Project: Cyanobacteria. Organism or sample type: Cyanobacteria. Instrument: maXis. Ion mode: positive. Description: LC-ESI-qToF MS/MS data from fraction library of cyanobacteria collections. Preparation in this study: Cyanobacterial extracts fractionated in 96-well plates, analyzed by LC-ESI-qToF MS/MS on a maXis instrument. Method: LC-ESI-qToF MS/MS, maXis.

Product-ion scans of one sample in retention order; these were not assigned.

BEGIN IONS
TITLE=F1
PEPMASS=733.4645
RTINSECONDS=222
175.028 100
199.079 162
217.056 97
229.080 153
241.068 97
243.099 150
245.074 95
281.112 93
288.172 111
303.124 204
329.155 95
329.194 151
331.162 95
339.187 131
355.156 102
367.207 392
368.208 191
389.191 999
390.198 250
391.204 272
391.270 100
519.264 98
END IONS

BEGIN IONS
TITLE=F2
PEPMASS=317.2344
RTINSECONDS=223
105.051 67
116.061 62
117.072 55
119.049 99
131.081 59
141.068 55
149.060 59
167.074 54
179.109 56
239.161 999
240.164 143
241.164 84
242.036 64
248.983 54
254.201 91
255.123 55
255.176 55
257.206 57
281.205 55
299.200 178
301.224 84
315.225 139
END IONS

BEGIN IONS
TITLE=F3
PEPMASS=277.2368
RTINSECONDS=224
105.070 418
109.105 457
119.085 567
121.104 631
133.102 427
135.116 507
147.115 905
149.133 940
153.092 402
159.115 418
161.134 537
163.146 552
171.115 711
175.146 741
189.164 402
191.143 363
207.135 736
235.164 398
239.161 999
241.192 517
257.046 378
275.195 442
END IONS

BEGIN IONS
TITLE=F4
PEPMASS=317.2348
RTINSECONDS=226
87.956 41
101.005 39
117.069 47
129.070 46
137.096 46
145.101 50
147.052 41
169.098 41
181.015 41
185.132 39
187.145 61
197.015 41
233.157 43
239.160 999
240.166 169
255.275 42
272.106 42
275.174 47
281.194 77
289.224 55
299.200 43
315.224 204
END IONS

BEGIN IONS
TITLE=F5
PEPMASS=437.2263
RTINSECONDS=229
113.049 371
121.099 451
169.061 433
181.109 504
199.028 363
199.101 433
233.120 398
259.069 389
261.081 380
282.916 566
299.081 460
303.132 407
312.000 415
313.171 398
342.303 380
353.161 433
361.168 398
397.479 424
398.202 380
415.116 477
434.282 398
435.227 999
END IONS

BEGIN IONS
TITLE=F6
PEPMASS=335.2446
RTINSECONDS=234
107.048 228
131.083 530
149.064 232
151.112 469
157.097 346
159.118 254
165.100 289
173.096 250
187.114 245
199.119 254
211.110 399
219.099 276
219.139 232
237.117 259
243.090 241
245.158 232
271.089 263
273.208 250
299.201 727
315.196 342
317.209 534
333.199 999
END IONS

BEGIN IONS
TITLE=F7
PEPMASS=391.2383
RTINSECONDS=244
149.022 399
150.062 155
152.044 147
167.034 276
175.074 221
191.066 136
193.085 451
199.072 366
205.081 182
231.099 362
232.104 144
247.130 164
275.123 221
279.163 156
286.123 142
287.158 409
303.119 999
304.122 261
305.135 149
339.206 182
357.209 294
358.208 178
END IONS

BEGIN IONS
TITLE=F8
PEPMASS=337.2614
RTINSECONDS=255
117.066 386
128.064 393
133.112 464
136.130 401
137.060 999
145.098 433
147.115 393
149.130 606
157.095 527
165.161 393
170.175 393
179.135 393
190.128 480
191.145 409
203.144 386
229.120 417
279.080 401
293.112 519
299.201 464
300.201 661
317.211 511
335.213 488
END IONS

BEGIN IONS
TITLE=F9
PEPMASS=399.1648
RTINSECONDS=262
189.156 90
278.085 213
279.091 280
280.097 240
281.102 96
295.123 181
296.129 163
302.016 88
307.088 201
308.094 412
309.099 200
311.076 94
323.119 283
325.093 192
326.102 94
335.080 214
339.117 245
340.121 551
341.124 131
355.140 137
367.107 999
368.109 336
END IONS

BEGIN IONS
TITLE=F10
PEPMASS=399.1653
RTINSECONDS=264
278.082 224
279.091 195
280.099 259
281.097 124
296.131 102
298.107 99
306.075 242
308.095 246
309.103 93
323.117 216
324.090 100
326.106 142
335.082 178
338.109 122
339.077 95
339.112 216
340.121 321
355.144 168
357.143 97
366.103 149
367.106 999
368.110 224
END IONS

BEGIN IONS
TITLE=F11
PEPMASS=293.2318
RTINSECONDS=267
118.994 240
140.104 273
140.955 245
142.120 273
155.109 245
158.120 223
158.961 268
160.133 999
161.134 240
162.144 279
169.154 329
172.954 357
211.107 218
211.943 223
226.033 218
232.955 240
233.046 218
273.216 357
275.188 458
277.217 273
279.232 262
291.193 664
END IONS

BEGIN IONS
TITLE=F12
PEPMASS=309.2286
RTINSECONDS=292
86.010 42
125.104 42
148.086 98
149.093 999
149.828 45
150.099 93
164.009 48
165.095 41
166.098 229
167.104 104
195.097 177
196.100 51
206.091 47
207.098 74
221.112 149
233.187 61
235.128 145
250.211 70
270.273 42
277.178 47
291.193 212
292.198 125
END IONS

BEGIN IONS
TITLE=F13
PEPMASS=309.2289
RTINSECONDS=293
133.059 31
133.101 41
148.087 47
149.093 999
150.096 110
166.097 82
167.102 104
195.098 209
196.171 31
207.099 68
219.177 37
221.115 72
233.189 98
235.070 36
251.199 41
264.206 50
268.078 61
274.189 33
291.190 259
292.201 35
294.045 31
307.154 52
END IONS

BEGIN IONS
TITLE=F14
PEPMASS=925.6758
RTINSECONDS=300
149.942 29
159.042 26
229.086 53
249.023 27
269.115 27
313.175 81
331.190 37
335.182 28
350.174 37
353.175 39
357.152 44
412.176 27
565.954 37
639.377 112
640.382 43
641.409 43
678.968 29
789.984 51
792.018 28
922.009 999
923.012 544
924.018 108
END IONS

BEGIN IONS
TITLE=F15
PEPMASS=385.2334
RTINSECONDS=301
150.064 91
153.092 128
167.038 85
200.073 117
201.043 94
207.099 410
208.098 81
215.054 83
217.076 77
226.024 113
237.018 111
255.067 247
284.286 87
293.176 79
309.205 999
329.067 85
338.234 100
366.195 89
369.191 81
370.971 79
383.167 91
383.213 89
END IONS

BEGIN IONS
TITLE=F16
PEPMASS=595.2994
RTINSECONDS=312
99.076 59
171.124 71
176.114 56
177.125 79
178.124 78
179.134 58
195.133 71
203.145 54
231.114 55
240.919 59
262.949 64
282.116 75
309.201 999
310.207 177
323.101 52
327.181 55
331.153 55
333.199 54
341.099 55
367.110 54
451.245 54
510.178 52
END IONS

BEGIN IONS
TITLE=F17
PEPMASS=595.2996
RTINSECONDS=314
95.010 65
138.062 60
174.025 59
177.126 352
195.136 62
197.251 66
205.112 63
251.160 63
255.131 67
258.975 59
291.189 98
309.201 999
310.208 217
311.214 88
313.128 59
344.219 56
367.098 62
415.147 69
435.951 63
483.109 62
515.134 66
526.137 62
END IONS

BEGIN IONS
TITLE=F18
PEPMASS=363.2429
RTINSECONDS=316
107.088 339
125.095 428
138.031 357
141.021 348
153.102 366
158.961 375
179.103 419
183.034 410
195.100 999
221.079 339
226.951 473
229.074 348
247.080 357
282.909 500
286.330 482
299.135 401
306.954 500
307.207 357
326.182 366
331.863 348
341.158 401
361.229 401
END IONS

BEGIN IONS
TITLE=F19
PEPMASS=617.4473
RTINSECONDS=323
131.013 40
160.082 38
189.050 40
201.049 279
205.082 110
226.946 40
233.189 36
309.202 77
313.173 47
331.023 34
331.185 999
332.188 190
333.202 126
334.208 95
335.186 81
341.205 34
349.151 42
353.201 47
382.197 34
473.266 36
603.373 47
614.294 34
END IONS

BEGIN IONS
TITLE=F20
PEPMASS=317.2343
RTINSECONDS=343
82.021 189
105.069 189
136.988 205
149.129 221
153.053 195
153.117 221
190.131 247
194.086 231
196.127 221
205.195 226
206.952 216
219.139 231
226.057 205
231.172 258
257.182 205
259.203 195
270.113 216
277.220 200
295.162 247
315.099 463
315.149 210
315.224 999
END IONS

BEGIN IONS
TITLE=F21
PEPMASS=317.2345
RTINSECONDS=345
91.055 282
109.099 210
123.040 210
184.080 206
201.161 187
219.092 215
219.139 263
223.991 206
248.145 263
252.101 220
259.206 220
260.120 215
261.222 234
266.023 239
273.097 215
279.072 187
279.109 177
296.161 210
297.169 201
315.103 316
315.153 344
315.224 999
END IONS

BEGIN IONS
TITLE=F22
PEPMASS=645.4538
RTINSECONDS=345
151.117 64
175.108 157
192.114 49
195.096 141
207.099 152
225.029 63
247.129 203
248.128 72
259.216 51
264.132 79
317.209 402
318.216 64
319.213 85
335.054 70
335.219 999
335.276 78
336.223 171
350.197 50
351.176 79
370.190 66
506.288 68
643.363 73
END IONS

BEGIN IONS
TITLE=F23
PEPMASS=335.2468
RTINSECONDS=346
107.047 47
122.073 49
140.118 90
149.091 65
166.100 99
175.109 270
195.101 179
207.099 999
208.101 172
209.111 49
247.132 193
248.136 64
261.146 47
275.196 64
276.209 47
277.214 89
294.244 103
295.248 52
317.208 70
318.212 147
319.242 56
320.834 56
END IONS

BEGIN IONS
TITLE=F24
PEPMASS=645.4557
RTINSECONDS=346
135.001 55
170.921 52
175.107 62
195.096 66
207.099 232
217.117 53
221.090 52
229.077 52
247.126 98
317.208 237
318.207 128
326.153 69
333.175 51
334.173 89
335.219 999
336.228 212
351.183 141
377.106 59
441.164 52
491.288 53
511.158 57
627.401 84
END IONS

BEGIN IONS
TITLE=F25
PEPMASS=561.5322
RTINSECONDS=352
97.096 638
109.100 638
145.106 763
147.117 680
157.110 874
161.066 722
163.151 625
165.168 666
171.100 680
177.133 652
209.165 805
223.932 708
237.184 638
250.096 638
293.244 999
413.191 777
420.199 749
441.382 791
485.817 638
533.204 763
543.474 860
544.476 791
END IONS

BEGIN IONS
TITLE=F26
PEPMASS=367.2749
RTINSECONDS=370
149.095 389
153.053 76
182.999 76
194.053 85
194.131 114
207.104 80
211.130 121
227.078 75
231.905 88
235.131 999
236.134 257
241.136 105
249.148 83
253.148 93
298.107 76
303.148 105
304.244 99
319.222 787
320.230 260
337.235 182
365.132 163
365.265 121
END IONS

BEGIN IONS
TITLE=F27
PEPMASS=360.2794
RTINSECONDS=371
52.938 204
105.071 187
125.128 191
131.008 304
151.100 196
159.041 304
173.050 326
179.177 191
183.142 261
187.095 200
188.109 235
212.050 248
213.151 222
215.103 369
216.113 208
245.109 821
257.102 208
263.226 256
323.231 222
341.208 587
342.238 235
358.234 999
END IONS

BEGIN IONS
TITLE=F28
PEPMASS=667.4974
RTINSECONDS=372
105.069 129
183.138 141
221.091 115
239.096 583
240.096 150
245.106 102
257.106 999
258.111 104
272.125 138
275.115 839
335.190 619
336.193 118
351.186 102
353.198 840
354.199 333
359.216 175
369.169 120
371.213 438
439.234 189
440.245 115
535.325 151
646.380 133
END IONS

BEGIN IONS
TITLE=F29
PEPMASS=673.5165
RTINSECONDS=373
173.054 35
201.085 20
216.108 27
245.111 80
246.112 31
257.113 29
335.188 22
337.235 27
341.205 56
358.235 32
359.216 755
360.250 999
361.253 276
361.293 41
362.253 39
END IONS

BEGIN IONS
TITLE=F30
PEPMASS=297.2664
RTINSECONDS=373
95.087 186
109.101 87
127.109 133
131.083 108
135.114 122
137.132 94
153.125 162
163.107 97
165.127 84
179.139 140
181.121 104
183.139 389
195.139 88
205.158 75
233.220 94
255.064 83
261.220 186
277.219 78
279.232 999
280.233 244
281.243 94
295.225 97
END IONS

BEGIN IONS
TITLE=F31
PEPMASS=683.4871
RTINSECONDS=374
160.995 913
186.997 792
227.121 810
241.077 844
255.060 792
257.067 706
275.078 861
275.190 810
283.076 930
314.186 947
330.144 792
336.108 758
353.153 758
359.184 827
365.001 706
367.246 844
512.325 999
545.313 982
548.305 723
551.857 741
555.331 741
679.501 878
END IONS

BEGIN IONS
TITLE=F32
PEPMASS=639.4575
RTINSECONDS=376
126.067 553
131.104 485
171.069 534
207.156 437
239.097 485
251.094 427
257.102 553
275.193 456
321.284 699
324.122 407
324.262 407
325.195 456
329.165 495
335.195 999
337.235 631
357.836 417
360.053 446
399.250 485
438.148 437
447.251 485
495.196 437
636.458 456
END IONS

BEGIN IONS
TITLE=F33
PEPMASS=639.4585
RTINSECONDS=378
175.112 206
188.068 254
195.106 158
201.097 250
232.142 153
258.109 250
267.103 188
270.094 193
318.099 175
319.224 272
320.227 158
325.216 175
338.233 241
341.207 999
342.216 210
395.173 184
463.276 158
553.308 289
555.256 162
566.004 188
635.427 167
637.422 162
END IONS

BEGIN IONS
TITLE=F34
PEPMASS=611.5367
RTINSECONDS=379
135.048 85
295.225 93
298.100 113
298.241 89
299.318 97
317.204 79
319.225 999
320.232 240
331.110 83
331.302 85
341.059 81
345.162 83
354.160 85
369.253 93
420.183 87
464.305 101
477.185 93
495.157 101
496.309 83
498.377 89
507.925 89
609.379 81
END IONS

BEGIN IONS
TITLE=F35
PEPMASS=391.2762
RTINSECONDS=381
73.875 459
149.021 964
197.073 471
211.032 517
211.067 471
217.082 643
226.048 609
229.080 781
229.135 482
241.061 528
247.077 494
270.107 482
328.992 505
330.213 471
347.269 505
351.943 482
353.194 540
359.223 562
369.178 999
369.223 517
389.180 689
389.308 643
END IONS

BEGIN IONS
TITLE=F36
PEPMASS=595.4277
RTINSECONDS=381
123.976 328
149.096 351
179.074 320
188.079 366
253.063 328
279.230 999
281.101 396
281.240 419
283.016 320
283.117 328
297.263 419
319.228 503
319.332 343
321.159 351
337.208 389
337.240 595
338.233 328
353.197 389
405.362 541
429.185 450
452.278 381
593.478 412
END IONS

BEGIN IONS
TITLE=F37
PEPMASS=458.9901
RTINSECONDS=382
164.001 75
165.998 73
179.082 266
181.097 205
191.081 211
211.025 94
226.050 447
228.046 141
261.015 119
296.997 99
298.005 121
300.003 261
338.034 69
385.004 99
386.999 293
420.982 563
421.981 201
422.979 999
423.978 220
424.975 555
426.975 81
456.958 88
END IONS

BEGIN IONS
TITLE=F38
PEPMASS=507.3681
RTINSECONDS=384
112.053 699
142.061 524
165.097 524
167.054 749
171.060 987
200.040 487
200.099 524
216.092 549
227.124 475
273.134 500
277.221 674
323.174 649
338.210 512
343.265 487
369.181 500
381.187 999
387.218 612
422.225 500
461.325 761
463.268 524
504.308 487
505.338 662
END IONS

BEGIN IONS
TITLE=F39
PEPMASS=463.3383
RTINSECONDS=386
135.118 635
167.146 799
181.109 635
183.018 708
191.107 817
199.096 835
204.085 799
211.065 999
235.096 781
279.236 781
305.242 635
335.183 926
337.157 690
338.246 963
377.189 872
390.719 672
394.224 945
399.318 981
424.998 708
444.214 635
461.167 817
461.338 690
END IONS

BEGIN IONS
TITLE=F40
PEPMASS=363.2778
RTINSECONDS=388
131.091 538
149.021 525
179.141 640
197.048 615
205.030 500
223.096 564
229.073 999
230.083 589
231.088 500
242.172 487
253.070 730
262.173 500
286.307 487
287.234 628
305.158 512
319.205 564
320.237 935
333.197 474
345.274 743
360.250 525
361.172 551
361.237 653
END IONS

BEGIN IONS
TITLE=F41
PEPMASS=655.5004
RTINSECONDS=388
207.098 865
208.102 360
209.109 66
242.142 56
261.217 49
265.107 40
285.127 45
319.215 50
319.272 42
337.235 999
337.277 61
338.237 771
339.243 171
340.237 56
341.203 293
346.195 41
355.206 55
359.214 120
363.252 75
509.313 41
564.014 40
653.370 45
END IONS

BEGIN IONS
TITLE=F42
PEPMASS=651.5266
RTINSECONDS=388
207.099 429
208.100 33
319.224 28
337.234 999
338.237 184
341.208 20
353.200 23
END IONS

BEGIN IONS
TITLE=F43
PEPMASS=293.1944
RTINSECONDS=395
121.029 433
135.111 578
140.105 602
148.121 482
149.022 518
150.026 590
158.110 433
160.133 999
183.118 446
207.062 578
223.168 446
224.952 446
258.938 482
266.210 518
273.216 842
274.211 566
287.069 506
291.141 602
291.187 602
END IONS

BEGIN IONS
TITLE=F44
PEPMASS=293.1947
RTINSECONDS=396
99.041 138
125.111 134
140.102 152
142.122 141
149.025 407
158.967 138
160.078 158
160.133 999
161.127 155
163.012 152
181.052 396
191.038 172
195.137 131
216.825 176
255.923 155
273.214 200
273.237 152
276.947 189
279.240 158
291.134 148
291.170 152
291.218 282
END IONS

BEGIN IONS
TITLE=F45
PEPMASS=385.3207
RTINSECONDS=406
188.918 882
214.105 862
237.007 744
243.953 686
278.206 744
293.007 744
300.904 744
307.185 784
322.109 882
322.231 862
324.335 803
339.210 843
365.014 764
368.211 999
383.301 882
END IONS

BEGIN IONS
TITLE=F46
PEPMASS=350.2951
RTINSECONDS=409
95.048 234
105.076 173
109.099 325
111.117 214
121.106 197
123.116 189
126.099 197
137.131 169
151.093 173
165.127 238
177.162 160
181.117 197
201.900 185
217.193 436
235.130 304
235.206 999
249.139 169
269.117 173
291.140 201
303.215 201
307.259 177
347.214 218
END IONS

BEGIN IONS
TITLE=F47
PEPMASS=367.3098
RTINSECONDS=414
125.976 62
161.026 53
199.167 60
217.197 61
288.136 79
297.154 68
303.160 48
309.203 999
310.208 235
311.206 50
325.149 61
329.217 66
333.251 55
345.019 79
350.299 54
351.268 55
365.105 51
365.132 61
365.166 62
365.263 188
END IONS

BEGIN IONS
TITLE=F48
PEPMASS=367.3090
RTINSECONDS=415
106.033 92
157.048 76
218.863 106
230.197 96
243.941 82
260.857 86
289.912 80
309.204 999
310.206 194
321.981 88
325.174 80
327.241 112
348.238 72
350.198 92
351.275 78
365.185 58
365.264 144
END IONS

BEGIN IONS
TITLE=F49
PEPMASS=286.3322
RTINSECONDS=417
107.084 203
111.117 394
135.037 264
135.115 151
145.099 173
196.175 199
229.898 182
236.134 190
240.235 164
243.907 199
244.961 195
245.108 160
261.979 186
268.298 164
284.163 186
284.289 208
284.328 999
END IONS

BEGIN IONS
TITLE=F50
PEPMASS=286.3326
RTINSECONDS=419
103.074 180
111.118 495
133.090 189
141.957 155
147.992 189
165.181 206
176.098 197
182.832 201
185.138 189
200.173 235
225.920 210
242.203 176
258.925 206
268.298 147
269.310 214
284.230 185
284.296 239
284.331 999
END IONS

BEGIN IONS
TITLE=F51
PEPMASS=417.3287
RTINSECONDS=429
280.825 848
291.058 999
310.914 716
350.909 848
356.861 584
415.237 641
END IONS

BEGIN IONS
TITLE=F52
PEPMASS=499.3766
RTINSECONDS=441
119.088 109
123.124 105
125.057 162
135.124 101
158.969 118
174.094 103
184.089 111
187.150 103
191.143 111
253.192 103
287.170 107
297.229 120
299.249 101
311.300 99
390.318 105
459.346 999
460.349 296
461.344 183
467.243 107
477.372 109
481.332 172
497.326 168
END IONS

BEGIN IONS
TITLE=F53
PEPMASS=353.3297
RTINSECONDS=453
110.104 313
113.924 435
148.004 465
165.097 313
182.117 328
219.184 381
222.051 381
239.051 343
250.149 473
266.966 343
267.158 595
267.194 427
273.178 564
274.306 381
282.909 412
285.178 381
296.334 366
303.186 999
313.171 328
332.222 328
336.248 343
351.182 404
END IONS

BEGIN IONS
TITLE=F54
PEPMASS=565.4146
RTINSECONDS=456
142.099 513
158.944 414
179.972 351
198.066 414
207.096 396
250.153 378
270.218 639
273.177 477
340.244 387
373.262 405
375.283 999
381.215 468
419.258 414
445.251 486
463.269 405
500.138 423
500.784 387
524.373 396
530.310 387
531.358 522
547.354 432
563.372 387
END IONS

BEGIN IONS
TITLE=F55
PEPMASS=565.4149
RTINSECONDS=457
149.067 503
149.095 719
164.086 415
192.922 384
200.009 415
207.067 399
249.180 384
265.969 399
273.182 647
275.167 415
289.176 375
294.942 384
319.212 408
322.245 399
341.229 415
344.682 384
357.276 799
375.285 999
464.276 711
516.809 384
556.826 391
562.870 384
END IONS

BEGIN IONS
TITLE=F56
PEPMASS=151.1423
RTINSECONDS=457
110.012 354
120.082 333
121.090 416
122.100 388
128.017 278
132.106 437
134.095 278
134.995 396
135.104 999
136.105 763
END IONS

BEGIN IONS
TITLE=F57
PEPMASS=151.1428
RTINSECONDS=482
104.048 85
106.065 102
106.897 125
110.002 89
116.967 102
120.078 93
121.083 96
134.095 416
135.103 999
135.952 85
136.107 105
END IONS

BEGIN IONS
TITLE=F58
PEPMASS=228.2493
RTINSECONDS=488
105.932 418
114.970 441
128.951 453
137.131 534
140.146 523
141.959 546
145.930 453
148.101 558
152.004 534
163.942 999
181.951 615
182.187 441
184.889 430
184.970 615
186.957 650
197.113 465
210.221 964
END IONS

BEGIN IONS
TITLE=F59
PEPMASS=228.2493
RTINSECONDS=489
100.931 423
111.119 532
143.999 565
158.969 500
163.939 933
182.956 380
186.958 445
188.006 391
204.988 500
210.219 999
226.076 456
END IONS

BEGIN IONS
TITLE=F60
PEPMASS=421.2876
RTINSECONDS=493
149.026 661
175.152 823
253.146 764
261.220 588
282.124 808
287.062 999
288.918 985
296.142 750
307.866 588
309.124 999
325.888 720
335.150 925
341.233 617
350.891 735
353.274 588
355.154 588
359.304 837
362.020 750
370.126 896
383.192 647
387.340 632
405.246 764
END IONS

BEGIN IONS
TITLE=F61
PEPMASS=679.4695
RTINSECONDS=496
226.950 558
235.129 779
249.112 597
267.113 882
295.153 584
302.145 597
305.148 506
329.162 558
331.180 532
333.196 636
367.913 610
407.243 493
411.217 506
472.913 999
473.315 467
473.917 480
499.218 571
540.889 506
601.251 584
613.804 636
631.306 532
676.384 999
END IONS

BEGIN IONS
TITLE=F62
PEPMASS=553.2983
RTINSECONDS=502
151.137 491
154.057 315
175.146 351
188.076 447
212.008 359
232.968 333
253.992 307
285.076 351
287.150 351
288.919 315
305.134 324
381.168 342
405.168 456
419.184 789
420.186 649
451.318 368
482.197 429
482.809 307
519.004 438
540.829 359
551.350 999
551.626 315
END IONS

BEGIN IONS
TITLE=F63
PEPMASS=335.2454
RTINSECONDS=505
109.073 400
113.060 325
149.026 489
150.028 400
161.127 318
223.096 999
224.090 274
295.263 289
296.999 363
297.160 266
313.210 303
314.218 363
333.059 281
333.164 266
333.201 318
333.244 333
END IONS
